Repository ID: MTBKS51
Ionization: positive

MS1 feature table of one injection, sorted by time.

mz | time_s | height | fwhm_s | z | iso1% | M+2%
751.515 | 1059 | 8.1e1 | 6 | - | - | -
661.499 | 1059 | 7.3e1 | 5 | - | - | -
743.607 | 1059 | 6.5e1 | 11 | - | - | -
749.516 | 1059 | 5.1e1 | 6 | - | - | -
790.236 | 1060 | 1.4e2 | 3 | - | - | -
627.517 | 1060 | 1.4e2 | 8 | - | - | -
701.569 | 1060 | 1.3e2 | 7 | - | - | -
791.239 | 1060 | 1.2e2 | 3 | 1 | 66 | -
417.312 | 1060 | 1.2e2 | 4 | - | - | -
688.662 | 1060 | 6.9e1 | 4 | - | - | -
774.219 | 1060 | 6.3e1 | 6 | - | - | -
498.484 | 1060 | 5.9e1 | 9 | - | - | -
430.310 | 1060 | 5.1e1 | 5 | - | - | -
598.508 | 1060 | 1.5e2 | 9 | - | - | -
546.471 | 1060 | 1.5e2 | 12 | - | - | -
643.544 | 1060 | 1.3e2 | 4 | - | - | -
678.659 | 1060 | 1.0e2 | 5 | - | - | -
711.590 | 1060 | 9.8e1 | 6 | - | - | -
731.587 | 1060 | 7.5e1 | 4 | - | - | -
383.321 | 1060 | 7.1e1 | 11 | - | - | -
745.558 | 1060 | 6.8e1 | 7 | - | - | -
716.534 | 1060 | 5.6e1 | 4 | - | - | -
761.198 | 1060 | 5.5e1 | 5 | - | - | -
623.536 | 1061 | 1.4e2 | 5 | - | - | -
494.439 | 1061 | 1.4e2 | 21 | - | - | -
405.309 | 1061 | 9.8e1 | 9 | - | - | -
391.281 | 1061 | 9.6e1 | 5 | - | - | -
457.337 | 1061 | 8.6e1 | 5 | - | - | -
394.328 | 1061 | 8.2e1 | 7 | - | - | -
403.296 | 1061 | 6.8e1 | 4 | - | - | -
760.578 | 1061 | 5.9e1 | 3 | - | - | -
795.546 | 1061 | 5.5e1 | 7 | - | - | -
981.814 | 1061 | 5.2e1 | 8 | - | - | -
629.517 | 1061 | 1.4e2 | 3 | - | - | -
518.436 | 1061 | 1.4e2 | 14 | - | - | -
697.567 | 1061 | 1.2e2 | 6 | - | - | -
721.557 | 1061 | 9.6e1 | 8 | - | - | -
472.362 | 1061 | 6.4e1 | 4 | - | - | -
530.437 | 1062 | 1.3e2 | 11 | - | - | -
639.522 | 1062 | 1.2e2 | 6 | - | - | -
671.546 | 1062 | 1.2e2 | 6 | - | - | -
425.366 | 1062 | 1.1e2 | 9 | - | - | -
488.386 | 1062 | 1.0e2 | 19 | - | - | -
457.344 | 1062 | 9.1e1 | 17 | - | - | -
500.393 | 1062 | 7.4e1 | 6 | - | - | -
514.408 | 1062 | 7.2e1 | 4 | - | - | -
584.478 | 1062 | 1.5e2 | 10 | - | - | -
655.544 | 1062 | 1.3e2 | 9 | - | - | -
558.466 | 1062 | 1.3e2 | 7 | - | - | -
511.477 | 1062 | 1.2e2 | 21 | - | - | -
217.101 | 1062 | 9.7e1 | 35 | - | - | -
726.612 | 1062 | 9.7e1 | 16 | - | - | -
704.548 | 1062 | 8.7e1 | 8 | - | - | -
486.390 | 1062 | 8.0e1 | 4 | - | - | -
446.334 | 1062 | 8.0e1 | 6 | - | - | -
436.366 | 1062 | 7.0e1 | 8 | - | - | -
773.601 | 1062 | 6.4e1 | 5 | - | - | -
975.797 | 1062 | 5.0e1 | 6 | - | - | -
979.786 | 1062 | 4.4e1 | 3 | - | - | -
338.335 | 1062 | 4.3e1 | 9 | - | - | -
687.193 | 1062 | 4.0e1 | 3 | - | - | -
480.426 | 1063 | 1.3e2 | 5 | - | - | -
689.520 | 1063 | 8.5e1 | 5 | - | - | -
420.328 | 1063 | 6.1e1 | 3 | - | - | -
426.375 | 1063 | 5.5e1 | 6 | - | - | -
989.809 | 1063 | 5.4e1 | 7 | - | - | -
565.519 | 1063 | 1.4e2 | 6 | - | - | -
464.396 | 1063 | 1.3e2 | 10 | - | - | -
643.530 | 1063 | 1.2e2 | 5 | - | - | -
657.546 | 1063 | 1.1e2 | 9 | - | - | -
670.555 | 1063 | 1.1e2 | 4 | - | - | -
596.591 | 1063 | 1.1e2 | 6 | - | - | -
380.321 | 1063 | 8.6e1 | 7 | - | - | -
790.595 | 1063 | 6.8e1 | 10 | - | - | -
434.354 | 1063 | 6.3e1 | 10 | - | - | -
354.282 | 1063 | 5.5e1 | 9 | - | - | -
358.251 | 1063 | 4.2e1 | 3 | - | - | -
996.836 | 1063 | 4.2e1 | 3 | - | - | -
483.435 | 1064 | 1.4e2 | 6 | - | - | -
656.546 | 1064 | 1.4e2 | 13 | - | - | -
366.313 | 1064 | 1.4e2 | 63 | - | - | -
506.443 | 1064 | 1.4e2 | 5 | - | - | -
452.391 | 1064 | 1.3e2 | 30 | - | - | -
492.423 | 1064 | 1.3e2 | 18 | - | - | -
431.327 | 1064 | 1.2e2 | 7 | - | - | -
417.304 | 1064 | 1.2e2 | 7 | - | - | -
502.403 | 1064 | 1.0e2 | 14 | - | - | -
405.313 | 1064 | 1.0e2 | 5 | - | - | -
512.496 | 1064 | 1.0e2 | 12 | - | - | -
711.600 | 1064 | 9.8e1 | 4 | - | - | -
610.183 | 1064 | 6.7e1 | 6 | - | - | -
383.328 | 1064 | 6.4e1 | 6 | - | - | -
1023.863 | 1064 | 4.9e1 | 4 | - | - | -
611.178 | 1064 | 4.7e1 | 6 | - | - | -
701.559 | 1064 | 1.4e2 | 6 | - | - | -
433.340 | 1064 | 1.3e2 | 11 | - | - | -
424.355 | 1064 | 1.3e2 | 13 | - | - | -
728.595 | 1064 | 1.2e2 | 3 | - | - | -
653.543 | 1064 | 1.1e2 | 9 | - | - | -
476.393 | 1064 | 1.1e2 | 12 | - | - | -
455.410 | 1064 | 1.0e2 | 3 | - | - | -
471.359 | 1064 | 9.7e1 | 5 | - | - | -
448.369 | 1064 | 7.8e1 | 5 | - | - | -
747.571 | 1064 | 7.1e1 | 5 | - | - | -
716.541 | 1064 | 6.6e1 | 6 | - | - | -
999.855 | 1064 | 4.6e1 | 4 | - | - | -
407.325 | 1065 | 1.4e2 | 11 | - | - | -
480.420 | 1065 | 1.2e2 | 5 | - | - | -
490.405 | 1065 | 1.1e2 | 5 | - | - | -
393.312 | 1065 | 9.9e1 | 9 | - | - | -
450.381 | 1065 | 9.1e1 | 9 | - | - | -
402.285 | 1065 | 5.8e1 | 4 | - | - | -
1003.843 | 1065 | 4.7e1 | 5 | - | - | -
520.455 | 1065 | 1.5e2 | 11 | - | - | -
625.518 | 1065 | 1.3e2 | 5 | - | - | -
335.272 | 1065 | 1.2e2 | 22 | - | - | -
469.425 | 1065 | 1.2e2 | 9 | - | - | -
676.646 | 1065 | 1.1e2 | 10 | - | - | -
526.516 | 1065 | 9.8e1 | 4 | - | - | -
511.386 | 1065 | 9.5e1 | 10 | - | - | -
582.480 | 1065 | 9.2e1 | 4 | - | - | -
381.313 | 1065 | 8.0e1 | 3 | - | - | -
215.121 | 1065 | 7.1e1 | 6 | - | - | -
718.705 | 1065 | 5.3e1 | 4 | - | - | -
816.618 | 1065 | 4.2e1 | 4 | - | - | -
551.503 | 1066 | 1.5e2 | 7 | - | - | -
466.410 | 1066 | 1.4e2 | 8 | - | - | -
409.343 | 1066 | 1.3e2 | 15 | - | - | -
366.316 | 1066 | 1.3e2 | 3 | - | - | -
497.452 | 1066 | 1.2e2 | 4 | - | - | -
397.337 | 1066 | 1.2e2 | 8 | - | - | -
544.454 | 1066 | 1.2e2 | 8 | - | - | -
673.553 | 1066 | 1.1e2 | 4 | - | - | -
462.380 | 1066 | 9.9e1 | 8 | - | - | -
379.299 | 1066 | 9.9e1 | 9 | - | - | -
422.353 | 1066 | 9.2e1 | 27 | - | - | -
474.376 | 1066 | 8.4e1 | 3 | - | - | -
745.574 | 1066 | 6.6e1 | 5 | - | - | -
472.369 | 1066 | 5.8e1 | 3 | - | - | -
385.338 | 1066 | 5.5e1 | 9 | - | - | -
760.209 | 1066 | 5.5e1 | 2 | - | - | -
1037.871 | 1066 | 4.1e1 | 4 | - | - | -
598.498 | 1066 | 1.5e2 | 6 | - | - | -
437.369 | 1066 | 1.5e2 | 25 | - | - | -
595.483 | 1066 | 1.4e2 | 8 | - | - | -
641.528 | 1066 | 1.4e2 | 7 | - | - | -
423.351 | 1066 | 1.4e2 | 8 | - | - | -
443.326 | 1066 | 1.3e2 | 28 | - | - | -
435.357 | 1066 | 1.3e2 | 23 | - | - | -
746.563 | 1066 | 1.0e2 | 6 | - | - | -
408.342 | 1066 | 9.7e1 | 26 | - | - | -
594.480 | 1066 | 8.8e1 | 4 | - | - | -
713.583 | 1066 | 8.3e1 | 4 | - | - | -
322.291 | 1066 | 7.9e1 | 12 | - | - | -
610.173 | 1066 | 7.8e1 | 5 | - | - | -
744.575 | 1066 | 6.4e1 | 6 | - | - | -
336.290 | 1066 | 5.4e1 | 6 | - | - | -
997.848 | 1066 | 5.1e1 | 7 | - | - | -
1057.897 | 1066 | 4.6e1 | 6 | - | - | -
439.386 | 1067 | 1.3e2 | 4 | - | - | -
539.507 | 1067 | 1.2e2 | 3 | - | - | -
466.403 | 1067 | 1.1e2 | 5 | - | - | -
697.578 | 1067 | 1.1e2 | 7 | - | - | -
486.380 | 1067 | 8.4e1 | 5 | - | - | -
487.815 | 1067 | 1.1e2 | 5 | - | - | -
624.627 | 1067 | 8.2e1 | 2 | - | - | -
484.818 | 1067 | 5.9e1 | 5 | - | - | -
445.790 | 1068 | 7.7e1 | 3 | - | - | -
508.825 | 1069 | 1.3e2 | 3 | - | - | -
644.593 | 1069 | 9.1e1 | 3 | - | - | -
104.008 | 1069 | 1.2e2 | 2 | - | - | -
418.777 | 1069 | 9.6e1 | 2 | - | - | -
421.790 | 1069 | 9.2e1 | 4 | - | - | -
451.786 | 1069 | 8.1e1 | 3 | - | - | -
183.954 | 1070 | 1.5e2 | 4 | - | - | -
447.784 | 1070 | 1.1e2 | 3 | - | - | -
249.876 | 1070 | 1.1e2 | 4 | - | - | -
135.924 | 1070 | 4.6e1 | 2 | - | - | -
137.965 | 1071 | 5.5e1 | 8 | - | - | -
284.828 | 1071 | 9.9e1 | 3 | - | - | -
148.931 | 1071 | 7.5e1 | 2 | - | - | -
103.955 | 1071 | 7.3e1 | 3 | - | - | -
170.962 | 1071 | 6.6e1 | 3 | - | - | -
192.974 | 1072 | 6.0e1 | 7 | - | - | -
102.012 | 1072 | 4.9e1 | 20 | - | - | -
109.019 | 1072 | 3.8e1 | 10 | - | - | -
294.854 | 1073 | 1.3e2 | 6 | - | - | -
165.983 | 1073 | 5.6e1 | 6 | - | - | -
307.868 | 1073 | 5.2e1 | 5 | - | - | -
291.854 | 1073 | 4.8e1 | 9 | - | - | -
398.758 | 1073 | 4.7e1 | 7 | - | - | -
420.780 | 1073 | 4.3e1 | 6 | - | - | -
213.890 | 1073 | 3.7e1 | 4 | - | - | -
158.002 | 1073 | 1.2e2 | 15 | - | - | -
130.007 | 1073 | 1.0e2 | 10 | - | - | -
110.518 | 1073 | 8.7e1 | 13 | - | - | -
277.860 | 1073 | 8.5e1 | 5 | - | - | -
163.990 | 1073 | 4.9e1 | 5 | - | - | -
124.954 | 1073 | 3.9e1 | 5 | - | - | -
425.782 | 1073 | 3.2e1 | 7 | - | - | -
171.991 | 1074 | 1.1e2 | 13 | - | - | -
125.959 | 1074 | 8.3e1 | 7 | - | - | -
112.959 | 1074 | 6.0e1 | 11 | - | - | -
152.952 | 1074 | 5.7e1 | 5 | - | - | -
176.970 | 1074 | 5.5e1 | 9 | - | - | -
404.787 | 1074 | 4.6e1 | 4 | - | - | -
127.967 | 1074 | 3.6e1 | 6 | - | - | -
156.968 | 1075 | 8.6e1 | 15 | - | - | -
312.882 | 1075 | 5.4e1 | 3 | - | - | -
494.797 | 1075 | 5.1e1 | 9 | - | - | -
152.998 | 1075 | 4.7e1 | 13 | - | - | -
129.956 | 1075 | 3.7e1 | 5 | - | - | -
375.789 | 1075 | 3.4e1 | 6 | - | - | -
314.883 | 1075 | 3.2e1 | 6 | - | - | -
299.884 | 1075 | 1.5e2 | 7 | - | - | -
138.994 | 1075 | 5.5e1 | 9 | - | - | -
143.039 | 1075 | 3.8e1 | 5 | - | - | -
299.888 | 1076 | 1.5e2 | 12 | - | - | -
297.874 | 1076 | 1.3e2 | 6 | - | - | -
169.976 | 1076 | 1.1e2 | 15 | - | - | -
147.967 | 1076 | 1.0e2 | 13 | - | - | -
305.874 | 1076 | 7.5e1 | 8 | - | - | -
263.863 | 1076 | 7.0e1 | 5 | - | - | -
301.885 | 1076 | 4.8e1 | 5 | - | - | -
371.783 | 1076 | 4.3e1 | 6 | - | - | -
187.958 | 1076 | 3.3e1 | 12 | - | - | -
521.700 | 1076 | 3.1e1 | 4 | - | - | -
303.876 | 1076 | 1.4e2 | 9 | - | - | -
275.882 | 1076 | 1.1e2 | 5 | - | - | -
254.856 | 1076 | 9.1e1 | 3 | - | - | -
406.782 | 1076 | 5.0e1 | 6 | - | - | -
143.963 | 1076 | 5.0e1 | 5 | - | - | -
131.973 | 1076 | 3.4e1 | 4 | - | - | -
297.878 | 1077 | 1.1e2 | 10 | - | - | -
453.769 | 1077 | 6.9e1 | 11 | - | - | -
200.995 | 1077 | 4.2e1 | 7 | - | - | -
512.811 | 1077 | 3.9e1 | 9 | - | - | -
375.781 | 1077 | 3.2e1 | 10 | - | - | -
156.970 | 1077 | 8.2e1 | 9 | - | - | -
155.985 | 1078 | 6.6e1 | 8 | - | - | -
180.988 | 1078 | 4.6e1 | 7 | - | - | -
488.712 | 1078 | 3.8e1 | 4 | - | - | -
155.989 | 1078 | 5.8e1 | 5 | - | - | -
260.871 | 1078 | 4.9e1 | 5 | - | - | -
200.992 | 1078 | 4.2e1 | 5 | - | - | -
262.858 | 1078 | 3.1e1 | 5 | - | - | -
142.961 | 1079 | 1.4e2 | 22 | - | - | -
363.778 | 1079 | 1.2e2 | 6 | - | - | -
260.877 | 1079 | 4.3e1 | 7 | - | - | -
478.710 | 1079 | 3.1e1 | 4 | - | - | -
408.780 | 1079 | 1.1e2 | 15 | - | - | -
129.957 | 1079 | 3.7e1 | 6 | - | - | -
184.980 | 1080 | 7.2e1 | 8 | - | - | -
137.971 | 1080 | 3.6e1 | 4 | - | - | -
114.966 | 1080 | 1.1e2 | 25 | - | - | -
256.867 | 1080 | 9.5e1 | 3 | - | - | -
126.963 | 1080 | 4.8e1 | 11 | - | - | -
140.954 | 1080 | 4.4e1 | 3 | - | - | -
304.881 | 1081 | 7.8e1 | 3 | - | - | -
247.939 | 1081 | 5.3e1 | 15 | - | - | -
259.884 | 1081 | 9.4e1 | 7 | - | - | -
285.883 | 1081 | 5.7e1 | 6 | - | - | -
276.890 | 1082 | 6.1e1 | 18 | - | - | -
254.857 | 1082 | 7.4e1 | 8 | - | - | -
288.882 | 1082 | 5.9e1 | 9 | - | - | -
318.786 | 1082 | 5.7e1 | 4 | - | - | -
480.710 | 1083 | 6.1e1 | 14 | - | - | -
288.888 | 1083 | 5.0e1 | 7 | - | - | -
509.705 | 1083 | 4.1e1 | 6 | - | - | -
131.967 | 1083 | 3.6e1 | 14 | - | - | -
139.963 | 1083 | 1.3e2 | 19 | - | - | -
244.866 | 1083 | 4.6e1 | 9 | - | - | -
247.935 | 1084 | 4.9e1 | 8 | 1 | 16 | -
143.960 | 1085 | 7.6e1 | 18 | - | - | -
303.878 | 1085 | 5.7e1 | 4 | - | - | -
125.963 | 1085 | 3.5e1 | 6 | - | - | -
481.718 | 1085 | 3.2e1 | 8 | - | - | -
408.778 | 1085 | 7.9e1 | 8 | - | - | -
157.999 | 1085 | 6.7e1 | 17 | - | - | -
509.715 | 1085 | 4.1e1 | 6 | - | - | -
259.881 | 1086 | 8.2e1 | 5 | - | - | -
263.866 | 1086 | 4.7e1 | 4 | - | - | -
143.957 | 1088 | 5.6e1 | 4 | - | - | -
156.963 | 1090 | 3.0e1 | 4 | - | - | -
263.862 | 1091 | 4.4e1 | 13 | - | - | -
156.967 | 1092 | 3.5e1 | 9 | - | - | -
139.962 | 1094 | 6.6e1 | 22 | - | - | -
143.958 | 1094 | 5.8e1 | 26 | - | - | -
115.967 | 1095 | 4.0e1 | 6 | - | - | -
259.882 | 1095 | 3.1e1 | 7 | - | - | -
111.967 | 1096 | 5.9e1 | 6 | - | - | -
258.880 | 1100 | 9.0e1 | 15 | - | - | -
111.971 | 1100 | 5.3e1 | 5 | - | - | -
145.933 | 1101 | 5.6e1 | 11 | - | - | -
149.955 | 1106 | 3.5e1 | 4 | - | - | -
130.963 | 1107 | 8.2e1 | 9 | - | - | -
186.955 | 1109 | 5.9e1 | 19 | - | - | -
246.861 | 1113 | 5.3e1 | 8 | - | - | -
135.943 | 1117 | 4.3e1 | 15 | - | - | -
158.000 | 1118 | 3.2e1 | 3 | - | - | -
146.934 | 1119 | 4.5e1 | 17 | - | - | -
145.929 | 1120 | 5.4e1 | 25 | - | - | -
117.934 | 1123 | 5.3e1 | 30 | - | - | -
186.954 | 1123 | 3.3e1 | 15 | 1 | 18 | -
143.957 | 1124 | 5.7e1 | 11 | - | - | -
146.937 | 1125 | 5.3e1 | 7 | - | - | -
130.966 | 1126 | 4.7e1 | 3 | - | - | -
142.961 | 1127 | 3.2e1 | 18 | - | - | -
100.931 | 1128 | 3.3e1 | 18 | - | - | -
157.998 | 1130 | 3.1e1 | 6 | - | - | -
143.957 | 1131 | 5.3e1 | 28 | - | - | -
130.963 | 1131 | 5.1e1 | 15 | - | - | -
145.930 | 1138 | 5.9e1 | 11 | - | - | -
146.934 | 1138 | 5.3e1 | 30 | - | - | -
145.927 | 1145 | 6.3e1 | 9 | - | - | -
146.937 | 1150 | 4.4e1 | 5 | - | - | -
186.954 | 1151 | 3.3e1 | 15 | - | - | -
135.943 | 1152 | 7.2e1 | 21 | - | - | -
145.928 | 1155 | 5.2e1 | 6 | - | - | -
149.949 | 1162 | 3.5e1 | 7 | - | - | -
